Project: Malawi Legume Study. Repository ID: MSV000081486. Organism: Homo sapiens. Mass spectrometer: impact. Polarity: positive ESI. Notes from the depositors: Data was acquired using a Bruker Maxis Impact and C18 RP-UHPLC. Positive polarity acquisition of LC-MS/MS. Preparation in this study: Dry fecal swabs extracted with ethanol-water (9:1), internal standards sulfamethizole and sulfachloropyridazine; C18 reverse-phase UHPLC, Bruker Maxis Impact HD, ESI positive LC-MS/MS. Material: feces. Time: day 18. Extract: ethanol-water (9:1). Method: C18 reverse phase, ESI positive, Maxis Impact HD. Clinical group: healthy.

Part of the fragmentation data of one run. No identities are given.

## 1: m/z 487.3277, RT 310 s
80.9474 5
99.0144 10
149.0597 7
155.0281 9
162.1109 21
174.1186 8
180.0749 6
197.9810 6
239.1899 6
271.1456 8
272.1270 8
294.9620 5
297.9347 6
355.2164 7
357.2303 6
359.1501 9
368.9873 10
383.0596 7
398.0230 10
413.1850 6
418.8928 5
423.1747 7
427.2032 7
439.1258 6
440.4809 11
445.2428 5
445.2723 6
447.1435 7
447.2098 7
463.0692 10
465.2632 6
466.8131 7
469.2551 8
484.2384 8
485.2465 11
487.3235 100

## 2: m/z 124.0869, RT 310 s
123.0598 5
123.0925 10
123.1152 5
124.0299 4
124.0872 100

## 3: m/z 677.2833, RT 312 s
117.0934 5
118.0915 5
170.0937 7
175.1363 7
198.1109 6
205.0986 7
216.0430 5
225.1061 13
227.1120 5
253.1309 6
255.1165 6
267.0986 6
271.1547 18
284.1169 8
292.2224 6
297.1310 10
299.1084 15
299.1385 88
300.1476 19
308.1495 6
316.1172 5
326.1313 10
327.1360 7
331.0551 7
335.1160 6
345.1384 6
365.0834 6
365.1416 8
374.1281 6
531.0467 7
538.5198 11
539.2012 6
539.5402 7
657.4990 6
674.5041 19
677.2848 100

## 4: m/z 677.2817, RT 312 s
144.0694 5
175.1357 9
190.9315 6
232.1093 8
233.0961 6
233.1461 7
239.0895 7
241.1039 8
251.1119 8
269.0854 5
271.1472 19
274.1542 5
278.1112 8
282.1391 10
284.1273 10
299.1428 86
300.1429 25
308.1496 7
325.1176 5
326.1349 12
327.1314 5
327.1698 8
341.1102 5
365.1426 11
369.3495 5
385.2057 7
389.2182 6
442.1373 6
451.1812 7
456.1910 14
530.6121 6
573.1310 7
608.9592 5
635.3009 6
674.7245 7
677.2794 100

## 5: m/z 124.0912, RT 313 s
83.0552 100

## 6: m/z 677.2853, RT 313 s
152.0171 6
163.0891 4
170.0352 5
175.1402 5
199.0917 5
201.1356 7
239.1187 7
271.1464 7
283.1187 6
299.1422 100
300.1466 14
301.1151 5
314.1308 5
325.1230 5
326.1308 7
327.1154 7
337.1164 5
343.1706 8
344.1382 5
365.1421 6
365.2373 5
411.1555 5
413.1987 6
433.2681 6
457.1927 10
482.1899 5
537.4820 5
545.2921 5
546.1465 5
605.0145 6
613.0077 5
652.0681 6
674.1578 7
674.4966 6
675.5253 7
677.2784 57

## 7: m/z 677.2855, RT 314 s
133.0726 6
169.0396 6
175.1324 10
179.0377 7
201.1073 5
212.1384 6
233.1733 6
241.1303 10
242.1046 5
244.2209 6
255.1145 6
257.1264 6
270.1444 6
283.1269 6
284.0740 6
299.0566 7
299.1418 100
300.1442 40
301.1497 7
317.0830 6
327.1770 8
355.1485 6
365.0784 9
398.9237 6
411.1487 9
431.2467 7
435.0457 6
456.1924 21
505.0253 6
529.9949 7
538.5152 9
580.9657 7
637.4136 8
637.9863 8
645.4679 6
677.2817 73

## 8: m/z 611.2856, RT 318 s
180.9821 11
181.1029 8
201.1242 9
224.1063 10
256.9432 8
262.0084 8
262.0953 8
268.0298 12
271.2490 11
285.1201 9
286.1382 13
295.1550 10
297.1243 34
308.1228 10
325.1512 19
326.1540 15
327.1658 10
331.1701 11
344.1728 11
394.7427 13
407.2152 10
427.2385 8
431.1841 9
434.9653 9
438.7294 11
459.1926 10
459.2258 10
471.8698 8
494.2961 8
506.9559 9
512.6516 8
525.9070 8
526.2565 8
545.2304 8
565.9939 8
611.2789 100

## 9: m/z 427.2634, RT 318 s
83.0843 8
101.0572 7
103.0743 8
121.0301 7
123.0775 10
190.9612 9
195.0775 8
201.0370 5
210.0948 10
210.1284 6
216.0642 13
229.2011 8
254.2550 23
269.9399 5
284.8717 6
285.2451 100
286.2436 10
287.2400 6
302.1762 8
339.1677 10
355.0074 7
365.2056 13
368.3063 6
388.3154 13
389.6693 8
403.0284 6
411.3532 11
425.2227 11
427.2630 20

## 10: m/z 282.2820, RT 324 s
79.0573 7
83.0509 5
83.0838 5
85.0263 11
111.0424 8
114.0259 7
123.0815 8
150.9401 5
159.0071 7
177.0206 6
179.1430 5
201.1698 8
211.2066 8
225.0552 8
238.2515 6
239.7273 6
240.9183 7
243.0797 10
252.2700 10
252.9509 8
255.9085 5
264.2717 9
265.2675 6
267.1207 6
282.2838 100

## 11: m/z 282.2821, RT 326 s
83.0858 15
97.0976 4
109.0998 7
121.1022 5
123.1176 12
125.0605 6
125.0989 7
129.0572 7
135.1165 6
149.1336 4
174.8041 8
177.1604 6
183.1367 4
184.0711 5
210.9111 6
238.9539 6
247.1726 6
247.2529 7
252.2473 4
253.2695 7
264.2722 12
282.2823 100

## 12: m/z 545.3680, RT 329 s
144.1050 5
162.1147 15
173.0800 9
190.0168 9
193.1994 7
200.9843 8
210.9654 7
216.8428 8
235.1622 7
241.0778 7
255.0143 8
257.0347 7
280.1081 6
337.0446 6
338.9891 5
343.1424 7
348.6685 11
348.8921 6
350.0936 6
353.0737 7
385.2019 8
391.0851 8
403.1638 6
424.1354 9
431.8589 11
446.9197 6
447.2130 9
460.9843 6
461.2668 9
487.1910 6
503.2263 9
503.3164 14
519.0995 6
524.0162 11
543.1401 6
545.3668 100

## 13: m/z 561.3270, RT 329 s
92.0181 7
162.1133 7
222.1149 11
237.1118 5
239.2040 5
247.9544 10
290.1399 10
294.1336 6
313.2101 13
335.2138 5
345.3247 10
352.8298 10
372.1630 8
375.8549 6
406.9857 7
431.2537 9
432.8704 7
432.9576 5
436.1770 5
457.0848 6
457.1894 7
458.2885 6
461.2570 7
476.3217 7
485.9949 7
488.6667 6
500.5963 7
512.0272 6
515.1616 8
516.3779 6
521.1470 6
546.5167 7
552.6830 8
558.1257 11
559.3415 7
561.3256 100

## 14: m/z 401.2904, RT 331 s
104.0716 6
160.0631 8
179.0006 9
195.0394 6
206.0169 6
215.0239 6
218.0427 6
238.8542 8
239.0365 5
247.9306 6
249.9148 9
257.2401 6
262.9199 5
281.2328 5
311.2884 6
320.1921 6
323.1672 6
325.1171 6
332.9391 5
334.8874 5
335.1033 6
340.7430 5
355.9920 5
358.9406 7
363.3361 6
370.1190 5
382.0109 9
383.2137 6
384.3437 11
387.3183 5
399.2485 11
399.3153 11
401.2899 100

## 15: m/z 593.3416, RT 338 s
164.0735 8
177.0926 2
180.1027 9
181.0845 2
210.1159 3
211.1208 3
239.1568 4
243.0475 2
269.1292 3
271.0871 2
283.1431 3
284.0330 3
301.1584 5
303.1743 17
303.3092 2
304.1758 6
334.0705 2
343.1189 4
343.1664 100
343.2178 2
344.1672 25
345.1646 4
371.2146 2
466.2393 9
467.2415 3
468.2415 3
509.9374 2
590.3188 3
591.2208 3
591.3201 53

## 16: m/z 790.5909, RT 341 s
115.0766 16
117.0907 38
151.0128 17
164.9262 24
175.1347 29
230.0204 19
234.1808 23
248.9073 15
254.2853 21
261.1481 18
275.1205 15
294.8340 16
303.2849 20
327.1694 25
332.2280 16
344.1283 16
344.9393 19
348.8128 20
378.8587 18
384.9682 15
385.3589 20
402.7917 19
420.0842 21
424.2020 17
447.3065 17
500.2234 28
521.1396 16
556.9733 23
603.1660 21
656.7769 18
687.2928 18
706.6990 18
745.0125 16
773.5839 16
788.6722 29
790.5966 100

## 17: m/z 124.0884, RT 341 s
84.9606 4
115.9477 3
124.0877 100

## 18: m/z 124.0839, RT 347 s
83.0576 2
108.0466 2
115.9448 2
124.0874 100

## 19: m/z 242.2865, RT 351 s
85.1002 15
126.1400 8
134.0163 5
141.0949 8
146.9435 8
167.1465 6
187.1534 5
195.9668 5
203.0080 4
216.1018 4
223.1705 6
242.2881 100

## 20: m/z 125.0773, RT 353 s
83.0657 62
84.0457 76
84.0610 59
84.9580 100
102.9690 95
116.9709 89

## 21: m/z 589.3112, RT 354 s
124.0750 5
164.0713 4
164.9212 5
180.1024 24
210.1195 5
211.1351 3
223.1270 3
225.1412 7
242.3072 4
267.1316 3
284.1487 3
285.1676 3
299.1441 24
300.1490 7
301.1536 24
302.1554 4
303.1703 29
325.1567 3
343.1010 6
343.1253 7
343.1672 100
344.1714 22
394.1912 4
459.2460 3
463.2133 5
464.2098 4
464.2404 7
466.2104 3
466.2453 5
467.2466 7
468.2500 4
470.9670 3
491.5568 3
556.4713 4
586.2805 4
589.3048 16

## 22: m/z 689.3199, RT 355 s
114.8969 6
140.9974 6
149.0762 6
162.0738 6
203.1275 8
225.1058 6
226.1104 6
227.1146 16
238.1073 6
241.1452 8
242.1395 6
244.9287 6
254.1482 10
255.1149 17
258.0800 7
279.1180 6
283.2492 7
287.3204 7
299.1467 8
314.1630 11
323.1436 6
326.1656 10
327.1747 91
328.1818 15
366.1396 8
455.2195 7
483.2373 9
483.4276 7
534.4793 6
543.2698 10
550.5282 10
640.0857 7
642.7125 6
646.0950 7
647.3154 7
689.3207 100

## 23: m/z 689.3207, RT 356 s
150.0626 4
190.0897 4
210.0872 4
212.0925 3
216.1028 4
217.0985 6
222.0978 5
225.1041 5
226.1123 5
227.0850 5
228.0878 3
239.1201 4
242.1386 3
255.1156 11
258.1445 3
271.1082 3
280.1114 3
313.1619 4
317.1077 4
327.1373 4
327.1750 41
328.1801 7
329.1482 5
340.3269 3
343.1689 3
357.1879 3
397.1693 5
437.1803 4
455.2227 3
476.2781 3
483.2212 5
485.2365 4
486.2458 4
552.5295 3
671.3144 4
689.3239 100

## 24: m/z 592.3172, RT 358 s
124.0760 3
165.0755 5
180.1034 30
181.1053 8
211.1248 4
212.0950 6
225.1078 4
242.1411 3
253.1004 3
255.3006 3
256.1355 3
273.1249 3
273.1592 10
283.1555 4
286.1693 3
299.1418 27
300.1464 7
300.7280 3
301.1574 68
302.1596 19
303.1722 46
304.1738 13
335.2019 3
343.1257 4
343.1687 100
344.1741 19
345.1793 6
464.2214 10
465.2180 4
466.2375 8
467.2022 4
467.3343 3
469.2565 3
493.1816 3
589.3907 3
590.4937 4

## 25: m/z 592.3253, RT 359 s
120.0796 3
124.0788 3
179.9554 3
180.1040 39
181.1076 8
184.1013 3
185.1052 2
195.0969 3
198.1227 2
203.1245 2
211.1228 2
213.1003 4
213.1317 6
225.1406 5
227.1108 4
241.1362 2
270.1314 3
273.1625 2
299.1400 19
300.1405 7
301.1192 7
301.1577 100
302.1212 2
302.1590 17
303.1719 46
304.1652 4
343.1678 64
344.1728 8
345.1589 2
438.2118 2
464.2222 4
465.2252 5
466.2340 26
467.2448 4
589.3107 2
592.3253 10

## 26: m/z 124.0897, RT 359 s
83.0605 6
124.0881 100

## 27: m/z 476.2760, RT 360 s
79.0224 6
97.0613 7
120.9697 19
131.9980 12
137.1401 6
139.0834 9
145.9995 6
154.9915 6
178.8627 6
187.0300 6
195.0081 13
224.0767 6
226.9562 5
249.1119 9
251.0584 6
256.1289 7
259.1562 7
287.1395 6
313.2730 25
314.2775 17
333.0864 6
337.2738 10
338.8396 6
339.2680 9
383.0984 7
402.7488 7
415.2227 13
421.6649 6
433.2408 65
450.0291 6
459.2057 6
461.2368 6
463.7765 13
473.0664 6
473.3654 6
476.2804 100

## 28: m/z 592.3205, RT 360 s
124.0745 3
180.1044 27
211.1271 2
225.1395 3
273.1591 3
274.1693 2
299.1420 12
300.1404 2
301.1577 100
302.1596 21
303.1734 45
304.1785 10
343.1691 33
344.1676 9
466.2349 11
467.2431 7
468.2384 4
589.3044 5
592.3221 20

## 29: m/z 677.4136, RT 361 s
173.0324 5
184.0698 10
197.0925 5
263.1062 5
295.8694 5
337.1066 12
337.1379 5
347.1660 6
352.9603 5
365.1322 12
411.9053 5
438.2106 6
478.2611 7
491.0725 5
504.0686 9
536.5460 6
537.5033 10
538.0182 6
538.5297 8
539.5225 10
546.7076 5
548.2056 6
561.3066 6
566.1766 7
571.2501 6
572.1757 5
573.3594 8
577.3149 7
600.2117 5
605.5496 5
607.8207 5
632.4126 6
638.3032 5
649.7863 5
670.7327 5
677.4081 100

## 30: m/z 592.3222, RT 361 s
180.1036 31
181.1065 3
211.1236 3
214.1508 2
241.1310 3
259.1412 2
273.1612 5
299.1395 14
301.1571 100
302.1604 20
303.1712 35
304.1782 2
343.1668 37
344.1716 10
466.2311 10
467.2419 7
589.3034 2
592.3199 7

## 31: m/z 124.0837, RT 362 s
109.6581 100

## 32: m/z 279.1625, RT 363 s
83.0839 6
85.0994 10
90.9779 8
109.1040 6
121.0268 10
149.0237 100
150.0282 13
159.0215 9
163.0194 10
167.0343 19
210.1846 5
210.9533 10
219.1401 7
277.2213 15

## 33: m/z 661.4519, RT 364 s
85.1010 7
117.0849 7
124.0895 7
175.0973 8
186.9356 9
199.9016 6
214.9605 10
297.1735 10
313.1556 6
313.2792 7
337.1115 12
345.1476 6
349.3077 7
367.1357 10
384.9626 5
389.1269 7
426.9326 6
444.9691 6
476.2792 5
497.1451 6
504.2820 9
515.3394 6
521.0170 6
522.5388 6
523.4757 5
532.2443 6
557.9939 8
575.7629 8
593.7894 7
622.0264 7
624.4189 9
642.3491 7
658.6900 7
661.4562 100

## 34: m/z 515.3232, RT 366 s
80.9503 4
86.0923 3
104.1058 2
110.1095 3
113.1002 4
164.9313 4
165.0988 4
176.9931 6
201.1728 3
203.0469 4
210.1146 2
239.1327 2
251.9813 5
256.9873 6
262.0899 4
313.8739 3
327.1969 3
340.2929 3
341.3003 3
347.2002 3
354.0002 5
429.9299 3
437.9541 4
446.3026 3
453.6642 3
456.3545 3
457.2002 3
459.2560 8
473.0971 4
481.3336 3
485.4128 3
494.8962 4
512.3826 3
513.3224 3
513.4735 7
515.3190 100

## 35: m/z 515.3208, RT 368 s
99.9892 4
101.0709 4
104.1071 6
127.0754 3
139.0612 2
143.0352 3
146.9814 5
151.0129 2
175.0917 3
179.0800 4
192.9521 3
228.0650 2
233.1545 2
242.2822 4
262.8595 3
264.2806 3
274.1332 2
304.1605 3
312.9920 3
313.2873 4
359.3075 3
365.1321 2
418.0888 2
441.3764 3
451.2679 4
453.2964 3
459.2517 6
471.0285 3
480.3536 3
483.3690 2
493.3139 3
494.2299 3
511.8736 3
513.0422 2
513.3584 3
515.3237 100

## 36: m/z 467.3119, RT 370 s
85.0282 14
89.0583 8
90.9781 6
95.0868 13
117.0872 8
123.0835 6
139.0785 10
144.0916 7
156.0753 6
197.0789 6
202.0435 7
232.1278 8
235.1308 7
239.1429 9
261.2252 10
278.9026 6
287.1398 11
294.3190 10
313.2760 9
324.6945 7
327.2957 20
328.2973 6
364.7402 6
402.0809 9
406.2579 11
407.0903 8
409.2261 8
425.0327 7
438.1126 8
460.2000 6
464.3037 12
464.8117 12
465.0006 7
467.3151 100

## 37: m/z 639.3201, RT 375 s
132.0798 6
147.0639 6
151.0136 6
202.1224 5
209.1128 7
212.1127 7
214.1366 5
225.1099 7
238.1094 6
261.9978 5
269.1373 9
272.0915 5
274.1397 5
279.1183 15
285.1190 6
298.1363 7
299.1425 7
323.1571 6
325.0830 7
325.1602 48
326.1581 21
327.1714 12
328.1740 8
329.1593 6
337.1004 5
353.1434 7
364.1588 6
370.1640 6
388.1786 6
420.1715 5
436.7989 5
459.2487 7
506.2860 6
518.3214 6
549.8862 5
639.3170 100

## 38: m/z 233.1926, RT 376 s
111.0579 6
138.0114 5
147.1086 5
150.0705 4
189.1283 6
203.1470 4
211.2136 8
215.1873 4
217.1576 14
233.1938 100

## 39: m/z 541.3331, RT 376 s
109.0943 6
111.1099 6
117.0919 5
125.0946 9
139.1430 5
150.0978 6
151.0073 7
165.0539 5
168.0988 11
169.0404 6
197.0348 7
203.0972 6
213.9621 5
222.9779 5
229.1953 5
242.2925 8
263.1507 6
279.1447 5
303.0727 7
314.2831 5
352.1031 8
367.3219 5
368.9560 7
371.2538 9
405.8618 5
433.0029 5
459.2529 6
462.1071 5
467.2579 5
509.5204 5
530.6370 9
538.4171 7
539.2920 7
541.3354 100

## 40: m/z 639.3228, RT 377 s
194.1013 2
209.1138 3
224.0945 2
225.1021 3
226.1141 3
227.1191 2
239.1179 3
240.1237 2
241.1370 5
253.1402 3
254.1422 4
269.1355 3
281.1320 3
299.1434 3
325.1588 17
326.1643 6
327.1731 100
328.1783 12
329.1794 3
330.1618 3
639.3216 63
